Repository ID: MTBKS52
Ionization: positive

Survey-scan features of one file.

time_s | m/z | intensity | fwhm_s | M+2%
705 | 1102.794 | 1.5e1 | 5 | -
705 | 158.963 | 5.7e1 | 9 | -
705 | 139.989 | 4.9e1 | 10 | -
705 | 1103.560 | 1.7e1 | 6 | -
706 | 1102.554 | 1.2e1 | 4 | -
706 | 113.967 | 4.3e1 | 4 | -
706 | 478.285 | 3.6e1 | 3 | -
706 | 113.012 | 1.5e1 | 6 | -
707 | 335.146 | 2.9e1 | 5 | -
707 | 139.986 | 4.2e1 | 4 | -
707 | 494.319 | 2.3e1 | 5 | -
708 | 111.518 | 2.9e1 | 15 | -
708 | 306.279 | 2.3e1 | 4 | -
708 | 494.325 | 2.1e1 | 6 | -
708 | 141.957 | 3.5e1 | 11 | -
708 | 504.266 | 1.4e1 | 8 | -
709 | 337.282 | 2.7e1 | 4 | -
710 | 523.281 | 6.5e1 | 5 | -
710 | 113.964 | 4.2e1 | 33 | -
710 | 110.017 | 3.0e1 | 35 | -
710 | 130.966 | 2.4e1 | 7 | -
710 | 115.966 | 2.1e1 | 11 | -
710 | 1103.048 | 1.2e1 | 3 | -
711 | 158.005 | 2.2e1 | 6 | -
711 | 157.999 | 1.9e1 | 5 | -
713 | 507.265 | 5.7e1 | 4 | -
713 | 253.046 | 1.9e1 | 4 | -
714 | 660.471 | 2.0e1 | 6 | -
714 | 523.258 | 2.1e1 | 6 | -
714 | 465.257 | 2.0e1 | 6 | -
714 | 486.144 | 1.4e1 | 2 | -
714 | 792.559 | 1.3e1 | 5 | -
715 | 253.051 | 2.2e1 | 3 | -
715 | 621.415 | 1.5e1 | 8 | -
716 | 415.222 | 3.8e1 | 6 | -
716 | 112.520 | 1.7e1 | 3 | -
716 | 261.220 | 4.2e1 | 9 | -
716 | 616.462 | 3.8e1 | 6 | -
716 | 577.384 | 2.0e1 | 2 | -
716 | 101.071 | 1.4e1 | 7 | -
717 | 130.009 | 1.2e1 | 5 | -
717 | 141.963 | 4.1e1 | 6 | -
717 | 586.452 | 1.7e1 | 4 | -
718 | 115.966 | 2.2e1 | 6 | -
718 | 555.398 | 1.8e1 | 3 | -
718 | 533.357 | 4.7e1 | 7 | -
719 | 533.366 | 4.7e1 | 6 | -
719 | 511.376 | 3.2e1 | 4 | -
719 | 556.424 | 2.5e1 | 6 | -
719 | 140.993 | 2.0e1 | 6 | -
719 | 158.003 | 2.0e1 | 4 | -
719 | 241.887 | 1.6e1 | 4 | -
719 | 599.438 | 1.5e1 | 6 | -
719 | 128.954 | 1.9e1 | 4 | -
720 | 467.358 | 7.0e1 | 9 | -
720 | 158.960 | 5.0e1 | 18 | -
721 | 498.395 | 6.5e1 | 10 | -
721 | 512.413 | 6.2e1 | 7 | -
721 | 542.420 | 3.8e1 | 5 | -
721 | 247.220 | 1.4e1 | 6 | -
721 | 356.155 | 1.4e1 | 4 | -
721 | 549.334 | 1.3e1 | 3 | -
721 | 130.971 | 1.5e1 | 5 | -
722 | 425.361 | 5.3e1 | 8 | -
722 | 358.267 | 5.0e1 | 9 | -
722 | 184.988 | 3.1e1 | 15 | -
722 | 115.963 | 2.3e1 | 13 | -
722 | 243.892 | 1.5e1 | 4 | -
723 | 314.232 | 1.4e1 | 4 | -
723 | 145.957 | 1.2e1 | 6 | -
723 | 143.959 | 3.3e1 | 17 | -
723 | 499.399 | 2.0e1 | 7 | -
723 | 158.005 | 1.5e1 | 6 | -
723 | 417.254 | 1.5e1 | 4 | -
724 | 556.444 | 2.6e1 | 3 | -
724 | 112.519 | 2.2e1 | 6 | -
725 | 381.330 | 5.2e1 | 4 | -
725 | 111.520 | 3.0e1 | 16 | -
725 | 322.297 | 2.8e1 | 5 | -
725 | 482.397 | 2.1e1 | 7 | -
725 | 314.246 | 1.6e1 | 5 | -
725 | 486.382 | 1.4e1 | 4 | -
725 | 151.098 | 1.3e1 | 10 | -
726 | 415.293 | 6.7e1 | 9 | -
727 | 436.281 | 5.3e1 | 9 | -
727 | 158.965 | 4.2e1 | 6 | -
727 | 381.342 | 5.0e1 | 4 | -
728 | 367.328 | 2.0e1 | 4 | -
728 | 113.016 | 2.3e1 | 15 | -
728 | 395.347 | 1.3e1 | 7 | -
729 | 349.295 | 6.3e1 | 7 | -
729 | 158.002 | 1.7e1 | 11 | -
729 | 598.262 | 3.1e1 | 5 | -
729 | 278.189 | 1.9e1 | 6 | -
730 | 597.294 | 6.3e1 | 3 | -
730 | 297.143 | 2.5e1 | 8 | -
730 | 296.138 | 2.1e1 | 7 | -
730 | 518.311 | 4.5e1 | 6 | -
730 | 393.313 | 3.3e1 | 8 | -
730 | 262.143 | 2.3e1 | 8 | -
731 | 154.980 | 1.4e1 | 4 | -
731 | 240.103 | 1.4e1 | 3 | -
731 | 371.272 | 4.4e1 | 4 | -
731 | 130.967 | 2.0e1 | 5 | -
732 | 394.345 | 5.4e1 | 9 | -
732 | 597.302 | 6.8e1 | 3 | -
732 | 415.297 | 4.7e1 | 5 | -
732 | 184.985 | 3.4e1 | 12 | -
733 | 580.289 | 5.1e1 | 4 | -
733 | 576.403 | 2.2e1 | 6 | -
733 | 561.274 | 1.8e1 | 3 | -
734 | 458.331 | 1.3e1 | 5 | -
734 | 349.296 | 4.9e1 | 4 | -
734 | 488.353 | 2.7e1 | 7 | -
734 | 444.334 | 2.3e1 | 8 | -
734 | 497.141 | 1.3e1 | 5 | -
735 | 428.339 | 2.6e1 | 6 | -
735 | 544.339 | 2.0e1 | 3 | -
735 | 371.277 | 4.7e1 | 4 | -
736 | 115.967 | 2.8e1 | 21 | -
736 | 532.377 | 2.4e1 | 4 | -
736 | 433.230 | 4.2e1 | 8 | -
737 | 140.995 | 2.5e1 | 10 | -
737 | 182.971 | 2.4e1 | 5 | -
737 | 165.989 | 1.2e1 | 11 | -
738 | 493.310 | 2.0e1 | 5 | -
739 | 295.224 | 1.8e1 | 4 | -
739 | 243.884 | 1.8e1 | 3 | -
740 | 158.960 | 3.9e1 | 17 | -
740 | 112.515 | 1.8e1 | 10 | -
740 | 600.454 | 1.4e1 | 4 | -
741 | 100.010 | 1.5e1 | 5 | -
743 | 111.519 | 3.3e1 | 24 | -
744 | 110.018 | 3.1e1 | 42 | -
745 | 241.885 | 1.4e1 | 3 | -
745 | 115.963 | 2.7e1 | 12 | -
746 | 113.015 | 2.8e1 | 31 | -
746 | 433.231 | 2.4e1 | 3 | -
746 | 482.328 | 1.4e1 | 3 | -
747 | 223.987 | 1.3e1 | 6 | -
747 | 117.960 | 1.3e1 | 6 | -
748 | 101.071 | 1.6e1 | 17 | -
749 | 263.233 | 1.6e1 | 6 | -
749 | 186.965 | 2.7e1 | 4 | -
749 | 468.395 | 2.4e1 | 5 | -
750 | 111.521 | 3.8e1 | 12 | -
750 | 130.964 | 1.3e1 | 9 | -
750 | 544.324 | 2.2e1 | 3 | -
750 | 415.218 | 1.6e1 | 4 | -
750 | 495.386 | 1.5e1 | 4 | -
751 | 141.983 | 3.3e1 | 4 | -
751 | 526.412 | 1.4e1 | 3 | -
751 | 128.952 | 2.2e1 | 29 | -
751 | 243.887 | 1.7e1 | 4 | -
752 | 412.209 | 1.9e1 | 5 | -
752 | 100.009 | 1.7e1 | 5 | -
752 | 130.969 | 1.3e1 | 5 | -
752 | 141.957 | 3.6e1 | 7 | -
754 | 241.883 | 1.6e1 | 7 | -
754 | 355.279 | 1.4e1 | 4 | -
754 | 184.989 | 3.8e1 | 9 | -
754 | 556.438 | 3.1e1 | 10 | -
755 | 117.958 | 1.4e1 | 4 | -
755 | 149.023 | 3.5e1 | 8 | -
755 | 243.880 | 1.8e1 | 4 | -
756 | 473.345 | 4.2e1 | 5 | -
756 | 517.362 | 4.1e1 | 16 | -
756 | 182.966 | 2.7e1 | 8 | -
757 | 113.965 | 3.7e1 | 12 | -
758 | 512.414 | 6.0e1 | 12 | -
760 | 139.987 | 5.4e1 | 46 | -
760 | 452.378 | 2.4e1 | 6 | -
760 | 153.964 | 1.2e1 | 6 | -
760 | 468.391 | 5.4e1 | 8 | -
761 | 546.310 | 3.8e1 | 4 | -
761 | 241.881 | 2.2e1 | 8 | -
761 | 408.348 | 1.4e1 | 4 | -
762 | 139.990 | 7.0e1 | 8 | -
762 | 433.223 | 1.3e1 | 4 | -
762 | 468.387 | 4.6e1 | 10 | -
762 | 430.312 | 1.7e1 | 4 | -
763 | 165.985 | 1.8e1 | 6 | -
763 | 128.954 | 2.2e1 | 7 | -
764 | 473.345 | 4.6e1 | 4 | -
764 | 115.963 | 2.7e1 | 8 | -
764 | 100.011 | 1.9e1 | 14 | -
764 | 110.016 | 3.5e1 | 14 | -
765 | 143.961 | 4.6e1 | 36 | -
765 | 303.682 | 2.5e1 | 4 | -
765 | 589.372 | 2.1e1 | 7 | -
765 | 556.444 | 2.2e1 | 3 | -
765 | 117.961 | 1.3e1 | 11 | -
766 | 588.350 | 4.8e1 | 4 | -
766 | 424.360 | 3.6e1 | 9 | -
766 | 496.410 | 2.1e1 | 4 | -
766 | 158.004 | 1.4e1 | 10 | -
766 | 482.401 | 1.3e1 | 4 | -
766 | 125.970 | 1.3e1 | 4 | -
767 | 139.988 | 6.9e1 | 14 | -
767 | 130.966 | 1.4e1 | 3 | -
